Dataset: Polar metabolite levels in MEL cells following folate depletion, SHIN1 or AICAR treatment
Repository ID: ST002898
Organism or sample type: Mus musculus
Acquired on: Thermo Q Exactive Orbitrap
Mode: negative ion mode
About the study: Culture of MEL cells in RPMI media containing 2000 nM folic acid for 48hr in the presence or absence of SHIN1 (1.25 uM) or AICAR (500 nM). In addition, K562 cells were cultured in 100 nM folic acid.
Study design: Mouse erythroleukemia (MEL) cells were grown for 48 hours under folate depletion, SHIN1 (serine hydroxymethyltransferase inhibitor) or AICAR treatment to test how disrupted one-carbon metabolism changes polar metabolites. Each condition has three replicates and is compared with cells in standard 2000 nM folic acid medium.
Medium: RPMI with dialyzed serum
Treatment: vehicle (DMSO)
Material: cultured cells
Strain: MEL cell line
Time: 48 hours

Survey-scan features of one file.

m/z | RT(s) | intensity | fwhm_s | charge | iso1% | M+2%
217.035 | 455 | 1.4e6 | 14 | - | - | -
190.093 | 457 | 4.6e6 | 14 | - | - | -
352.088 | 457 | 3.7e6 | 39 | 1 | 14 | -
180.066 | 457 | 2.5e6 | 14 | 1 | 9 | -
105.019 | 459 | 4.8e8 | 7 | 1 | 5 | 1
219.031 | 461 | 1.4e8 | 16 | 1 | 7 | 1
218.035 | 461 | 3.5e7 | 16 | - | - | -
253.002 | 461 | 8.8e6 | 11 | 1 | 4 | 4
341.018 | 461 | 7.0e6 | 11 | 1 | 12 | -
105.023 | 461 | 4.5e6 | 11 | - | - | -
234.991 | 461 | 1.8e6 | 11 | - | - | -
105.025 | 461 | 1.1e6 | 9 | - | - | -
105.047 | 461 | 9.4e5 | 7 | - | - | -
105.022 | 464 | 3.2e6 | 11 | - | - | -
105.024 | 464 | 1.8e6 | 9 | - | - | -
105.048 | 464 | 9.5e5 | 9 | - | - | -
350.073 | 466 | 2.7e6 | 16 | 1 | 14 | -
206.030 | 468 | 2.4e6 | 25 | - | - | -
87.020 | 468 | 2.1e6 | 7 | - | - | -
275.040 | 471 | 1.7e6 | 16 | - | - | -
320.043 | 471 | 1.6e6 | 16 | - | - | -
347.042 | 471 | 1.5e6 | 11 | - | - | -
233.030 | 473 | 3.5e6 | 14 | 1 | 10 | -
330.046 | 477 | 1.5e7 | 16 | 1 | 13 | 2
190.035 | 477 | 8.0e6 | 23 | 1 | 7 | -
130.014 | 477 | 7.0e6 | 16 | 1 | 4 | -
88.004 | 477 | 5.1e6 | 7 | - | - | -
147.030 | 477 | 1.3e6 | 30 | - | - | -
228.998 | 480 | 1.3e6 | 21 | 1 | 10 | -
88.004 | 482 | 1.3e7 | 7 | 1 | 2 | -
129.019 | 482 | 4.2e6 | 18 | - | - | -
202.035 | 482 | 2.6e6 | 48 | 1 | 9 | -
334.058 | 482 | 1.1e6 | 11 | - | - | -
261.025 | 484 | 1.8e7 | 14 | 1 | 10 | 2
249.042 | 484 | 7.1e6 | 18 | 1 | 8 | 2
287.021 | 484 | 3.1e6 | 14 | 1 | 12 | -
115.003 | 484 | 2.7e6 | 23 | - | - | -
133.014 | 484 | 1.7e6 | 11 | - | - | -
323.042 | 484 | 1.3e6 | 18 | - | - | -
204.014 | 484 | 1.2e6 | 21 | - | - | -
189.004 | 484 | 9.9e5 | 14 | - | - | -
317.032 | 487 | 2.7e7 | 11 | 1 | 11 | 3
99.009 | 487 | 2.5e6 | 11 | - | - | -
405.048 | 487 | 2.1e6 | 11 | - | - | -
248.045 | 487 | 1.7e6 | 18 | - | - | -
127.003 | 487 | 1.4e6 | 16 | - | - | -
355.011 | 487 | 1.4e6 | 9 | - | - | -
170.993 | 487 | 1.4e6 | 14 | - | - | -
369.007 | 487 | 1.1e6 | 11 | 1 | 18 | -
204.999 | 487 | 1.1e6 | 16 | - | - | -
287.051 | 487 | 9.8e5 | 14 | - | - | -
403.555 | 487 | 9.8e5 | 16 | 2 | 54 | -
173.009 | 489 | 3.0e8 | 14 | 1 | 7 | 1
142.998 | 489 | 2.0e7 | 14 | 1 | 5 | 1
316.035 | 489 | 6.9e6 | 11 | - | - | -
129.019 | 489 | 5.8e6 | 9 | 1 | 6 | -
345.027 | 489 | 3.7e6 | 11 | 1 | 13 | -
124.988 | 489 | 3.4e6 | 14 | - | - | -
335.042 | 489 | 3.0e6 | 11 | 1 | 11 | -
116.983 | 489 | 2.1e6 | 18 | - | - | -
277.037 | 489 | 1.6e6 | 11 | - | - | -
351.002 | 489 | 1.5e6 | 11 | 1 | 14 | -
164.980 | 489 | 1.3e6 | 14 | - | - | -
239.003 | 489 | 1.2e6 | 14 | - | - | -
344.030 | 489 | 1.1e6 | 7 | - | - | -
307.047 | 491 | 2.3e7 | 11 | 1 | 10 | 2
154.998 | 491 | 9.0e6 | 16 | 1 | 5 | -
103.003 | 491 | 6.4e6 | 9 | - | - | -
306.051 | 491 | 5.1e6 | 11 | - | - | -
128.983 | 491 | 2.8e6 | 16 | - | - | -
170.052 | 491 | 1.7e6 | 11 | - | - | -
163.024 | 496 | 3.2e7 | 14 | 1 | 6 | -
201.051 | 496 | 1.1e7 | 14 | 1 | 9 | -
157.012 | 496 | 1.0e6 | 11 | - | - | -
309.063 | 498 | 2.0e6 | 16 | - | - | -
299.061 | 498 | 1.2e6 | 9 | - | - | -
279.052 | 500 | 5.3e8 | 20 | 1 | 8 | 2
278.056 | 500 | 1.3e8 | 20 | - | - | -
313.023 | 500 | 3.5e7 | 16 | 1 | 9 | 4
135.071 | 500 | 5.5e6 | 9 | - | - | -
391.000 | 500 | 2.6e6 | 20 | - | - | -
134.986 | 500 | 2.1e6 | 11 | - | - | -
135.018 | 500 | 1.8e6 | 9 | - | - | -
207.051 | 500 | 1.2e6 | 7 | - | - | -
346.118 | 500 | 9.5e5 | 11 | - | - | -
431.049 | 503 | 2.3e7 | 11 | 1 | 18 | -
295.012 | 503 | 2.1e7 | 16 | - | - | -
75.009 | 503 | 2.0e7 | 11 | - | - | -
165.040 | 503 | 1.5e7 | 16 | - | - | -
293.048 | 503 | 1.4e7 | 16 | 1 | 6 | -
117.019 | 503 | 1.1e7 | 9 | - | - | -
245.043 | 503 | 7.9e6 | 11 | - | - | -
134.988 | 503 | 6.2e6 | 11 | - | - | -
135.030 | 505 | 3.8e9 | 16 | 1 | 0 | 1
136.033 | 505 | 1.8e8 | 14 | - | - | -
271.066 | 505 | 5.1e7 | 14 | 1 | 8 | 3
89.024 | 505 | 9.9e6 | 14 | - | - | -
71.014 | 505 | 2.1e6 | 27 | - | - | -
429.073 | 505 | 1.5e6 | 11 | - | - | -
135.411 | 505 | 1.4e6 | 14 | - | - | -
318.083 | 505 | 1.3e6 | 66 | - | - | -
309.022 | 505 | 9.9e5 | 16 | - | - | -
135.025 | 507 | 1.9e7 | 11 | - | - | -
135.072 | 507 | 5.9e6 | 11 | - | - | -
135.043 | 507 | 2.7e6 | 11 | - | - | -
130.999 | 507 | 2.3e6 | 7 | - | - | -
296.016 | 507 | 1.4e6 | 14 | - | - | -
249.025 | 507 | 1.1e6 | 14 | - | - | -
445.051 | 507 | 9.8e5 | 14 | - | - | -
315.057 | 509 | 2.3e6 | 11 | - | - | -
281.051 | 512 | 2.9e7 | 9 | 1 | 10 | -
96.970 | 514 | 6.9e6 | 14 | - | - | -
144.006 | 514 | 2.6e6 | 18 | - | - | -
98.967 | 514 | 2.6e6 | 14 | - | - | -
192.988 | 514 | 1.1e6 | 11 | - | - | -
145.014 | 516 | 6.4e8 | 14 | 1 | 6 | 1
191.019 | 516 | 1.9e7 | 14 | 1 | 7 | -
115.003 | 516 | 1.6e7 | 14 | 1 | 4 | -
335.042 | 516 | 1.6e7 | 11 | 1 | 11 | 52
291.035 | 516 | 1.5e7 | 11 | 1 | 13 | 2
129.019 | 516 | 1.2e7 | 11 | 1 | 7 | -
180.991 | 516 | 8.6e6 | 9 | 1 | 5 | 33
323.042 | 516 | 6.9e6 | 14 | 1 | 8 | -
334.046 | 516 | 4.1e6 | 11 | - | - | -
87.009 | 516 | 4.1e6 | 11 | - | - | -
197.807 | 516 | 3.7e6 | 9 | - | - | -
214.996 | 516 | 2.4e6 | 11 | - | - | -
128.035 | 516 | 1.7e6 | 23 | - | - | -
249.042 | 516 | 1.2e6 | 27 | - | - | -
383.046 | 516 | 1.0e6 | 11 | - | - | -
289.037 | 518 | 6.7e6 | 11 | 1 | 11 | -
391.032 | 518 | 2.6e6 | 9 | - | - | -
288.040 | 518 | 2.1e6 | 11 | - | - | -
322.046 | 518 | 1.5e6 | 14 | - | - | -
345.027 | 518 | 1.5e6 | 9 | - | - | -
379.032 | 518 | 1.4e6 | 9 | - | - | -
190.035 | 518 | 1.3e6 | 11 | - | - | -
128.983 | 518 | 9.5e5 | 45 | - | - | -
285.025 | 523 | 9.4e5 | 16 | 1 | 11 | -
161.009 | 525 | 5.8e6 | 34 | - | - | -
275.040 | 525 | 3.8e6 | 18 | 1 | 11 | -
75.009 | 528 | 2.0e6 | 11 | 1 | 3 | -
313.023 | 528 | 1.9e6 | 9 | - | - | -
207.051 | 528 | 1.8e6 | 11 | - | - | -
118.051 | 528 | 1.0e6 | 14 | - | - | -
315.056 | 530 | 1.3e6 | 23 | 1 | 11 | -
154.062 | 530 | 1.2e6 | 16 | 1 | 6 | -
201.051 | 532 | 1.8e7 | 11 | 1 | 8 | 1
345.074 | 532 | 3.7e6 | 11 | 1 | 11 | -
153.019 | 532 | 2.8e6 | 14 | 1 | 7 | -
88.040 | 532 | 2.5e6 | 7 | - | - | -
141.030 | 532 | 1.9e6 | 11 | 1 | 6 | 10
350.072 | 532 | 1.4e6 | 16 | - | - | -
344.078 | 532 | 9.4e5 | 11 | - | - | -
439.148 | 534 | 1.1e6 | 14 | 1 | 24 | -
171.006 | 537 | 1.8e7 | 14 | 1 | 3 | -
130.051 | 537 | 1.8e7 | 14 | 1 | 5 | 1
318.095 | 537 | 1.5e7 | 14 | 1 | 10 | 2
256.095 | 537 | 3.5e6 | 16 | 1 | 10 | -
197.022 | 537 | 3.3e6 | 14 | 1 | 5 | -
165.040 | 539 | 4.3e7 | 11 | 1 | 5 | 1
309.063 | 539 | 2.2e7 | 11 | 1 | 11 | 2
339.074 | 539 | 9.5e6 | 9 | 1 | 11 | -
155.994 | 539 | 7.5e6 | 16 | 1 | 6 | 1
88.040 | 539 | 6.5e6 | 11 | 1 | 3 | -
308.067 | 539 | 5.5e6 | 11 | - | - | -
338.077 | 539 | 2.5e6 | 9 | - | - | -
142.998 | 539 | 9.8e5 | 30 | - | - | -
87.009 | 541 | 1.6e6 | 27 | - | - | -
353.053 | 541 | 9.3e5 | 20 | 1 | 12 | -
259.009 | 546 | 1.2e6 | 30 | - | - | -
185.020 | 548 | 4.6e6 | 14 | 1 | 6 | 4
113.035 | 548 | 3.6e6 | 14 | 1 | 4 | -
346.056 | 552 | 1.5e6 | 14 | 1 | 13 | -
145.062 | 555 | 1.8e7 | 11 | 1 | 5 | 1
304.067 | 555 | 6.9e6 | 14 | 1 | 11 | 1
127.051 | 555 | 1.1e6 | 11 | - | - | -
319.047 | 557 | 3.3e6 | 14 | 1 | 10 | -
367.052 | 557 | 1.2e6 | 11 | 1 | 15 | -
662.102 | 559 | 5.3e6 | 14 | 1 | 27 | 7
540.053 | 559 | 2.4e6 | 14 | 1 | 20 | 4
317.032 | 559 | 9.5e5 | 18 | 1 | 10 | -
131.046 | 562 | 1.5e7 | 11 | 1 | 4 | -
351.057 | 562 | 1.2e6 | 16 | - | - | -
175.024 | 564 | 1.7e8 | 14 | 1 | 7 | 1
362.036 | 564 | 2.9e7 | 14 | 1 | 15 | 3
115.003 | 564 | 3.8e6 | 16 | 1 | 3 | -
174.017 | 564 | 2.8e6 | 18 | - | - | -
359.042 | 564 | 2.8e6 | 14 | 1 | 12 | -
86.025 | 564 | 2.5e6 | 7 | - | - | -
185.995 | 568 | 1.9e6 | 16 | - | - | -
186.004 | 571 | 2.7e8 | 16 | 1 | 7 | 1
114.019 | 571 | 1.1e8 | 14 | 1 | 4 | 1
373.016 | 571 | 2.7e7 | 11 | 1 | 13 | 3
86.025 | 571 | 5.5e6 | 11 | 1 | 3 | -
141.006 | 571 | 4.6e6 | 14 | 1 | 6 | -
142.014 | 571 | 3.3e6 | 14 | 1 | 7 | -
94.980 | 573 | 5.7e6 | 112 | - | - | -
394.998 | 573 | 3.6e6 | 16 | 1 | 13 | 3
389.011 | 573 | 2.0e6 | 16 | 1 | 13 | -
